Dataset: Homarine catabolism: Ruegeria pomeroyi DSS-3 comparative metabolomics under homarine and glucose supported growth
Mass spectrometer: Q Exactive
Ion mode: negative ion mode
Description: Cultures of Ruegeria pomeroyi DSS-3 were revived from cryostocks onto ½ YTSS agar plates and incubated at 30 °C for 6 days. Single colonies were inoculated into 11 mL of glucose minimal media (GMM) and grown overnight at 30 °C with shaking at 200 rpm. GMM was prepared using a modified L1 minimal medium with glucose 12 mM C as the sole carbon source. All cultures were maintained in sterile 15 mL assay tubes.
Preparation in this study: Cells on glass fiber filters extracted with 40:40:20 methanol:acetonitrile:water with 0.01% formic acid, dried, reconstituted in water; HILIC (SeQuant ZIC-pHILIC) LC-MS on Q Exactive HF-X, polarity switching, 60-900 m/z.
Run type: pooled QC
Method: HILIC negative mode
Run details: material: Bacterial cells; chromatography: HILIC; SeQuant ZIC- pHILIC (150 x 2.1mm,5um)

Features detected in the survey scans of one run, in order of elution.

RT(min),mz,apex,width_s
8.67,214.0813,6.2e4,22
8.67,119.0239,5.7e4,9
8.67,164.0821,4.8e4,29
8.67,228.0886,4.6e4,24
8.67,89.0132,4.5e4,23
8.67,87.0187,4.3e4,19
8.67,94.0286,4.1e4,13
8.68,61.0164,6.2e4,6
8.72,61.0268,3.8e4,10
8.73,156.0558,6.6e4,16
8.73,136.0119,6.1e4,9
8.73,158.0715,4.6e4,24
8.73,166.9565,4.3e4,26
8.73,200.0573,4.0e4,8
8.73,159.0304,2.9e4,11
8.75,175.0206,1.1e5,11
8.75,188.9387,5.3e4,25
8.75,234.9211,3.7e4,12
8.75,174.9612,3.7e4,19
8.76,124.0504,2.1e5,26
8.76,66.0085,2.1e5,4
8.76,177.0774,1.3e5,23
8.76,149.0459,1.2e5,9
8.76,190.0727,9.5e4,12
8.76,216.0885,7.0e4,11
8.76,76.9867,6.8e4,7
8.76,84.0191,6.7e4,7
8.76,160.0619,6.1e4,24
8.76,138.0298,5.8e4,17
8.76,94.0034,5.4e4,13
8.76,137.0458,5.2e4,7
8.76,135.0301,5.1e4,9
8.76,204.0884,4.4e4,8
8.76,61.0256,4.3e4,21
8.76,196.0622,3.9e4,11
8.76,146.0543,3.9e4,26
8.76,150.0300,3.8e4,11
8.76,95.0601,3.7e4,11
8.76,126.0298,3.4e4,30
8.76,146.0238,3.1e4,16
8.76,205.0725,3.0e4,15
8.78,61.0358,1.0e5,19
8.78,62.0121,3.8e4,6
8.79,128.0090,1.0e5,26
8.79,140.9645,6.3e4,30
8.81,90.9701,1.4e5,98
8.81,235.9532,8.6e4,20
8.81,292.8915,6.3e4,15
8.81,170.9960,5.8e4,39
8.81,204.9127,5.3e4,22
8.81,215.0136,4.5e4,11
8.82,151.0252,9.1e4,21
8.82,313.9310,5.0e4,22
8.82,144.9744,4.3e4,21
8.82,164.0344,4.0e4,25
8.82,75.9933,3.7e4,15
8.82,117.9275,3.6e4,7
8.82,129.0546,3.4e4,31
8.82,96.9588,3.2e4,14
8.82,76.9901,3.1e4,28
8.84,147.0666,1.7e5,25
8.84,194.9052,1.3e5,28
8.84,310.9021,1.0e5,19
8.84,174.0776,7.8e4,3
8.84,166.0615,6.0e4,9
8.84,85.0394,5.7e4,8
8.84,158.0462,4.9e4,27
8.84,151.0615,4.6e4,11
8.84,142.0399,3.8e4,10
8.84,176.0457,3.4e4,7
8.84,132.0193,3.1e4,19
8.84,137.9855,3.1e4,21
8.86,173.9567,2.0e5,24
8.86,174.9539,1.6e5,22
8.86,194.9392,1.2e5,26
8.86,116.0705,5.1e4,16
8.87,96.9762,2.6e5,70
8.87,232.9243,2.5e5,27
8.87,259.1298,2.1e5,13
8.87,165.0185,9.6e4,50
8.87,162.9591,7.2e4,26
8.87,180.9573,6.3e4,18
8.87,146.9649,3.9e4,19
8.87,105.9347,3.3e4,10
8.89,124.1207,8.0e4,16
8.89,300.9040,3.8e4,21
8.89,238.1276,3.3e4,33
8.89,129.0294,2.9e4,9
8.90,155.9460,9.7e4,26
8.90,228.9315,5.2e4,22
8.90,292.1919,4.6e4,25
8.90,72.9918,3.7e4,29
8.90,108.9950,3.1e4,19
8.92,122.9664,6.3e4,29
8.92,227.3106,4.8e4,49
8.92,61.0262,4.4e4,8
8.92,246.9297,3.8e4,22
8.92,191.0931,3.5e4,8
8.93,78.9656,7.4e4,94
8.93,234.9322,6.5e4,12
